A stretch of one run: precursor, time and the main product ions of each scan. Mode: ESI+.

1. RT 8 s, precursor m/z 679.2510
<pre>
337.1047=52
338.1051=10
365.1354=100
366.1391=21
367.1418=2
</pre>

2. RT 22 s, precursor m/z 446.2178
<pre>
86.0969=59
87.0984=3
132.1017=100
133.1052=5
149.0602=16
233.0754=3
337.1059=5
338.1053=2
</pre>

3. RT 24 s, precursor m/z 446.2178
<pre>
86.0970=47
105.0325=4
132.1016=100
133.1053=7
149.0607=23
233.0792=13
337.1072=11
</pre>

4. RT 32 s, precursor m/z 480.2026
<pre>
120.0808=100
121.0836=11
131.0504=5
149.0609=20
166.0859=84
167.0892=8
285.0645=6
337.1059=15
407.0622=6
</pre>

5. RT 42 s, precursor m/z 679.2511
<pre>
337.1045=49
338.1092=9
365.1365=100
366.1401=22
367.1394=5
</pre>

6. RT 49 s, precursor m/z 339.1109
<pre>
105.0350=25
149.0618=4
157.0858=6
163.0759=21
197.0157=5
215.0203=4
337.1054=100
</pre>

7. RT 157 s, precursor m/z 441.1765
<pre>
149.0619=9
178.9994=5
197.0110=9
204.0807=5
215.0264=6
233.0795=17
334.0966=7
371.0913=6
441.1775=100
</pre>

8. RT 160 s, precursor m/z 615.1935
<pre>
301.0754=12
337.1074=100
338.1115=19
339.1117=3
</pre>

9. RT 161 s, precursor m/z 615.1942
<pre>
299.1447=3
301.0737=14
337.1073=100
338.1108=22
339.1125=4
</pre>

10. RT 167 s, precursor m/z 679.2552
<pre>
337.1073=49
338.1108=9
365.1386=100
366.1417=25
367.1446=2
</pre>

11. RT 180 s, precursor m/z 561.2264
<pre>
213.0452=10
231.0559=39
232.0612=4
249.0668=76
250.0701=6
251.0681=2
267.0781=2
337.1079=8
387.1357=100
388.1385=15
389.1449=3
405.1460=5
</pre>

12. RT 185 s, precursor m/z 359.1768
<pre>
105.0338=32
106.0381=3
163.0771=44
164.0802=4
181.0561=8
199.0656=30
215.0600=6
217.0767=73
218.0838=8
233.0717=15
234.0735=3
235.0236=2
235.0871=100
236.0890=8
253.0979=2
359.1740=3
</pre>

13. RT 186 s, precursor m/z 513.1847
<pre>
149.0570=7
179.0063=4
181.0540=8
199.0655=15
215.0257=6
215.0588=9
217.0774=45
218.0833=4
233.0729=20
235.0868=62
236.0910=9
265.1463=4
266.1500=4
267.0630=10
267.1593=100
268.0732=4
268.1634=8
283.1534=3
285.0650=11
307.1528=5
309.1279=4
353.1161=4
357.1634=6
365.1336=4
389.0930=7
511.1670=11
513.1877=43
</pre>

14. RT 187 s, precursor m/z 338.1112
<pre>
167.0748=19
189.0932=17
215.0264=17
232.0704=20
249.1110=57
338.1115=100
</pre>

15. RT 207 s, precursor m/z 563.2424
<pre>
151.0406=2
227.0599=4
245.0715=15
246.0744=3
247.0950=18
248.1009=3
261.1160=5
263.0829=24
267.1591=3
279.1256=6
285.1324=3
293.1372=2
301.0983=29
302.1036=5
303.0862=3
319.0478=2
319.1093=100
320.1120=15
321.1154=4
337.1093=11
365.1363=2
563.2426=6
</pre>

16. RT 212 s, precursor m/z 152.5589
<pre>
79.0553=17
91.0575=25
97.9665=32
105.0448=15
115.9765=19
133.9888=25
139.0081=100
143.0031=17
</pre>

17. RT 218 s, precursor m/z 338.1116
<pre>
105.0353=21
105.0717=26
107.0493=30
149.0609=20
167.0748=19
169.0497=28
170.0587=74
207.0357=19
231.0941=20
267.1593=33
336.1901=23
338.1114=100
</pre>

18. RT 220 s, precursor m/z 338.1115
<pre>
109.0669=10
141.0550=18
149.0573=10
153.1289=20
155.0349=17
161.0972=10
169.0500=44
170.0590=100
191.1075=16
215.0237=9
227.1343=9
257.0440=10
257.1046=9
267.1569=21
283.1509=10
287.0850=12
318.2079=28
336.1902=16
336.2193=28
338.1101=67
</pre>

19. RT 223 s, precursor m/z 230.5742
<pre>
77.0400=9
95.0507=12
100.9921=2
105.0350=100
106.0389=11
117.0013=2
119.0030=3
137.0128=2
145.0185=3
149.0611=49
150.0645=8
160.9929=13
163.0296=5
179.0034=30
180.0070=3
181.0410=4
197.0142=56
198.0171=5
215.0249=82
216.0289=7
</pre>

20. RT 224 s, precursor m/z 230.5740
<pre>
77.0401=9
95.0505=14
100.9916=3
105.0351=100
106.0387=9
117.0015=2
119.0024=3
137.0132=2
145.0194=3
149.0613=50
150.0649=8
160.9933=14
163.0291=6
179.0035=33
180.0076=3
181.0405=3
197.0146=59
198.0171=5
215.0250=87
216.0282=8
</pre>

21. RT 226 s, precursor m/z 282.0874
<pre>
77.0391=6
95.0503=20
100.9920=8
105.0351=92
106.0379=17
132.0551=9
133.0644=8
137.0958=6
145.0999=7
147.0831=5
149.0265=10
149.0600=22
155.0886=6
160.9938=18
163.0317=10
179.0038=34
181.0374=8
192.0928=8
197.0144=52
198.0181=8
211.0763=23
212.0797=11
215.0248=100
225.0908=7
226.0982=13
233.0381=6
267.0565=9
</pre>

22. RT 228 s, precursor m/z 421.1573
<pre>
71.0521=4
105.0346=15
149.0618=38
152.9966=9
179.0039=6
180.9914=16
197.0142=4
211.0651=8
211.0991=4
215.0249=8
217.0748=5
229.0764=48
230.0817=5
231.0957=5
233.0359=4
247.0878=100
248.0895=13
249.0555=5
251.0816=4
267.0571=7
283.0296=6
283.0845=4
285.0679=12
301.0981=10
319.1053=6
419.2403=7
421.1618=14
</pre>

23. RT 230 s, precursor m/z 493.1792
<pre>
105.0364=6
149.0616=7
179.0026=5
181.0374=4
197.0121=8
215.0258=19
233.0815=8
245.0715=11
249.0460=7
257.1120=4
263.0830=20
267.0595=13
267.1219=4
275.1168=6
281.1711=5
283.0303=5
283.0871=14
283.1532=12
285.0690=29
286.0679=4
301.0991=100
302.1014=11
303.0340=15
303.0745=4
319.1078=24
321.1220=4
437.1584=7
491.2757=5
</pre>

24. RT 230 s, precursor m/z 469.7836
<pre>
89.0613=93
102.0691=18
124.0821=14
133.0867=100
135.0830=10
144.0792=42
177.1118=62
179.0023=9
188.1057=10
207.0567=11
218.1000=17
221.1400=18
233.0751=38
240.1148=11
251.0824=19
261.1099=52
262.1261=19
263.1269=10
267.0516=13
275.0838=12
277.0961=20
285.0669=10
321.1247=14
409.2233=10
447.2394=26
467.2250=22
467.2661=47
468.2675=15
</pre>

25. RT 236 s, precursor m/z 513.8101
<pre>
80.0559=14
89.0608=77
102.0693=31
103.0411=13
105.0347=14
109.1051=17
119.0857=13
124.0804=19
133.0876=100
137.0979=11
141.0564=12
144.0772=37
146.0977=17
155.0988=13
177.1133=46
193.1614=25
211.1707=25
215.0224=15
221.1397=29
233.0784=23
239.1494=15
240.1134=12
303.1208=13
305.1373=52
307.1519=17
337.1085=12
511.1900=21
511.2919=12
</pre>

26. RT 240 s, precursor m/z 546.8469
<pre>
89.0607=6
133.0875=10
177.1148=3
233.0811=13
234.0831=2
337.1076=100
338.1115=14
339.1157=3
</pre>

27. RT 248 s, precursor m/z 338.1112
<pre>
105.0359=53
107.0498=26
149.0612=20
179.0045=20
197.0154=48
215.0251=100
257.1602=18
267.0585=32
285.0679=33
318.2097=18
335.1885=40
336.1917=52
338.1111=77
</pre>

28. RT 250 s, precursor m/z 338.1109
<pre>
99.0457=26
105.0360=32
119.0859=21
131.0875=17
133.1033=20
149.0602=40
176.0765=21
178.9994=20
185.0996=21
197.0120=44
215.0240=100
285.0675=27
336.1860=39
338.1108=96
</pre>

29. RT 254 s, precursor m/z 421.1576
<pre>
105.0324=6
149.0597=11
153.0947=5
160.9930=10
167.0705=10
179.0054=19
180.9890=10
185.0851=11
197.0148=39
203.0974=9
211.0656=10
215.0255=59
216.0290=10
221.1087=30
225.0549=6
229.0750=34
247.0882=100
248.0878=14
249.0474=7
265.0996=42
267.0554=29
285.0670=65
334.1006=6
383.1649=6
401.1905=6
419.2127=13
419.2471=27
421.1560=43
</pre>

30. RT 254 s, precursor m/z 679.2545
<pre>
337.1068=47
338.1100=12
339.1170=3
351.2216=2
363.1828=2
365.1397=100
365.2019=4
366.1436=23
367.1410=5
367.2163=2
391.0910=3
</pre>

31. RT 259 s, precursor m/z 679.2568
<pre>
335.1854=7
337.1078=51
338.1118=13
339.1170=2
351.1853=2
351.2193=4
363.1808=4
363.2163=3
365.1385=100
365.1948=5
366.1409=19
367.1435=4
367.1823=2
368.2237=2
391.0880=5
</pre>

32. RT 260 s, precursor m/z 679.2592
<pre>
335.1866=10
337.1074=48
338.1113=9
351.2161=5
363.2187=2
365.1393=100
365.2003=3
366.1428=22
367.1444=3
367.2099=2
391.0872=3
</pre>

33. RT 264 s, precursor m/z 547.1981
<pre>
233.0806=17
234.0845=2
335.1860=3
337.1074=100
338.1108=20
339.1145=3
</pre>

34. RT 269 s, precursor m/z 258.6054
<pre>
95.0496=5
105.0342=100
106.0419=6
163.0751=34
164.0820=7
179.0037=10
189.0428=5
197.0150=11
215.0237=28
</pre>

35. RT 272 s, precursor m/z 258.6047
<pre>
77.0400=3
95.0497=6
105.0344=100
106.0375=9
112.9920=3
131.0027=3
133.0178=2
151.0301=3
160.9921=12
163.0768=39
164.0800=4
179.0031=28
180.0061=3
191.0594=3
193.0195=2
197.0137=58
198.0176=4
209.0708=3
211.0301=6
215.0241=81
216.0270=9
229.0400=5
233.0347=5
</pre>

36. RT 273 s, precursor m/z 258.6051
<pre>
77.0398=4
95.0502=6
105.0345=100
106.0374=9
112.9916=2
131.0036=2
133.0182=4
151.0295=5
160.9921=15
163.0764=35
164.0789=5
179.0027=31
180.0059=3
183.0352=2
191.0593=3
193.0188=3
197.0137=62
198.0163=5
209.0715=3
211.0307=5
215.0242=84
216.0270=7
229.0404=4
233.0347=5
</pre>

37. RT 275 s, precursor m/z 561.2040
<pre>
160.9928=3
179.0027=11
197.0128=19
215.0237=31
216.0266=5
233.0320=2
237.0423=4
255.0565=4
261.1110=7
262.1094=2
277.0768=6
295.0874=29
296.0927=3
313.0978=41
314.1010=5
321.1678=4
323.0827=100
323.1454=2
323.1858=3
324.0871=14
337.1097=3
341.0930=77
342.0970=12
</pre>

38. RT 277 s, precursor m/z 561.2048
<pre>
160.9922=4
179.0027=10
197.0137=21
198.0149=2
215.0237=32
216.0256=3
219.0549=2
233.0327=2
237.0434=4
255.0542=7
261.1116=5
277.0756=5
295.0872=42
296.0899=7
313.0984=58
314.1012=8
323.0824=100
324.0858=16
325.0884=3
341.0929=86
342.0970=14
399.1151=3
515.1995=5
</pre>

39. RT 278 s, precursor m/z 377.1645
<pre>
105.0343=24
145.0710=9
154.0760=4
157.0529=3
160.9918=9
163.0762=3
173.0492=3
179.0022=22
191.0602=11
197.0134=42
197.0846=24
198.0169=3
206.0893=14
209.0695=13
215.0240=69
216.0271=5
233.0341=4
237.0443=3
255.0548=5
258.1032=100
259.1054=5
277.0764=10
289.1349=3
295.0870=52
296.0908=7
313.0975=29
314.1020=4
319.0520=3
</pre>

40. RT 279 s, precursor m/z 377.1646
<pre>
105.0340=31
145.0713=12
154.0761=4
160.9927=12
163.0768=4
166.0592=4
173.0510=4
179.0029=32
189.0448=4
191.0613=13
197.0132=54
197.0845=24
198.0163=4
206.0897=11
209.0694=13
215.0241=94
216.0261=8
233.0347=7
255.0555=7
258.1035=100
259.1054=4
277.0757=12
289.1323=3
295.0872=61
296.0909=9
313.0970=33
314.1008=4
319.0500=4
</pre>

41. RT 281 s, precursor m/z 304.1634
<pre>
81.0699=7
105.0332=51
109.1041=6
149.0624=7
160.9926=14
179.0014=22
189.0452=8
191.0597=14
197.0135=64
198.0160=7
209.0576=7
211.0668=7
215.0236=100
216.0276=9
217.0752=6
219.0994=6
229.0741=20
231.0909=27
247.0864=32
248.0916=8
251.0987=6
253.1135=8
257.1083=9
261.0986=8
269.1068=44
271.1244=12
287.1183=56
295.0880=17
</pre>

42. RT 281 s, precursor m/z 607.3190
<pre>
229.0768=3
247.0858=6
261.1102=5
262.1130=3
269.1073=4
277.2175=3
287.1186=8
351.1859=9
365.1384=9
366.1400=13
367.1429=4
369.1972=42
370.2037=9
371.2056=3
387.2078=100
388.2119=20
389.2112=4
607.3160=4
</pre>

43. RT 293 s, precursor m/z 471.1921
<pre>
105.0334=4
107.0511=5
133.1028=6
147.1160=4
158.1550=5
175.1142=5
189.1167=4
215.0247=4
227.0604=19
227.1285=8
233.0794=25
234.0810=5
245.0708=59
245.1396=7
246.0749=5
246.1445=5
259.0883=8
261.1114=93
262.1143=16
263.0815=83
264.0842=9
281.0886=5
283.0877=6
301.0974=64
302.1026=13
319.1075=30
320.1089=7
471.1913=100
</pre>

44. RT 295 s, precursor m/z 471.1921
<pre>
105.0322=5
125.0976=5
149.0626=4
153.1288=3
158.1546=3
163.1120=5
181.1245=6
227.0610=5
227.1293=6
233.0796=29
233.1138=4
234.0811=6
245.0708=20
245.1365=3
246.0804=3
246.1452=3
259.0952=4
261.1098=100
262.1140=21
263.0820=19
263.1140=5
264.0855=4
285.0632=5
301.0998=13
302.1056=3
319.1076=5
469.2433=3
471.1915=25
</pre>

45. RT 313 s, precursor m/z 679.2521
<pre>
337.1042=57
338.1089=9
353.0966=3
365.1367=100
365.1933=4
366.1404=25
367.1404=4
367.1831=3
385.1900=3
391.0861=3
677.3804=3
</pre>

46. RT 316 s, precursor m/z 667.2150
<pre>
143.0726=3
169.1019=6
227.1417=13
287.1618=5
309.1447=2
335.1855=7
335.2180=9
337.1044=100
338.1077=16
339.1117=3
347.1845=4
351.1793=2
353.0998=93
354.1024=18
355.1018=2
369.1663=3
429.1888=5
489.2117=7
490.2091=2
549.2324=15
550.2348=4
609.2507=34
610.2567=8
622.0262=3
665.3618=2
</pre>

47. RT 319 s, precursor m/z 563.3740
<pre>
105.0685=2
125.0965=1
143.0829=1
149.0591=1
175.0466=1
189.1093=1
191.1050=1
227.1281=3
245.1385=1
250.0633=1
261.1052=2
285.0627=1
286.1009=1
323.1819=2
337.1004=1
350.2082=1
351.1884=1
353.1932=1
371.1717=1
373.1854=1
381.2809=1
397.2237=1
415.2360=1
447.2720=1
505.3125=1
560.3298=1
561.3409=7
563.3748=100
</pre>

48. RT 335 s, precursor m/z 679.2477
<pre>
335.2231=2
337.1024=56
338.1060=10
365.1342=100
366.1381=24
367.1428=5
369.1957=2
383.1721=3
385.1886=6
391.0843=2
485.0724=2
677.3856=3
677.4230=3
</pre>

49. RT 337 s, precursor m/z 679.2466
<pre>
335.2135=2
337.1027=54
338.1049=12
339.1077=2
363.1746=2
365.1334=100
366.1372=18
367.1492=4
385.1878=3
391.0877=4
677.3809=2
</pre>

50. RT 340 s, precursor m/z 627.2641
<pre>
125.0953=5
149.0602=5
213.1120=11
227.1240=17
263.0776=11
365.1384=5
401.1460=5
407.0550=13
409.0543=4
415.1564=4
434.0742=4
435.0865=4
439.1606=16
453.1754=9
457.1689=18
471.1868=6
477.9852=4
542.0068=8
560.0179=5
565.2159=5
567.2330=4
623.0287=5
624.0295=100
624.4126=4
625.0328=15
625.2479=8
625.3483=6
627.2656=47
</pre>

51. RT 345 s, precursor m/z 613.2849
<pre>
125.0947=13
133.0833=7
149.0580=7
189.1115=7
227.1266=24
245.0686=13
245.1367=10
263.0800=20
285.1027=7
301.0941=19
303.1152=8
337.1015=8
338.1131=6
365.1303=12
371.2091=7
373.1986=6
379.1072=7
387.2317=8
419.1374=9
425.1812=73
426.1855=23
443.1924=14
453.1770=28
454.1803=8
471.1908=20
611.2625=15
611.3314=31
613.2859=100
</pre>

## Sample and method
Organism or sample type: Homo sapiens
Mass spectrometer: maXis
Preparation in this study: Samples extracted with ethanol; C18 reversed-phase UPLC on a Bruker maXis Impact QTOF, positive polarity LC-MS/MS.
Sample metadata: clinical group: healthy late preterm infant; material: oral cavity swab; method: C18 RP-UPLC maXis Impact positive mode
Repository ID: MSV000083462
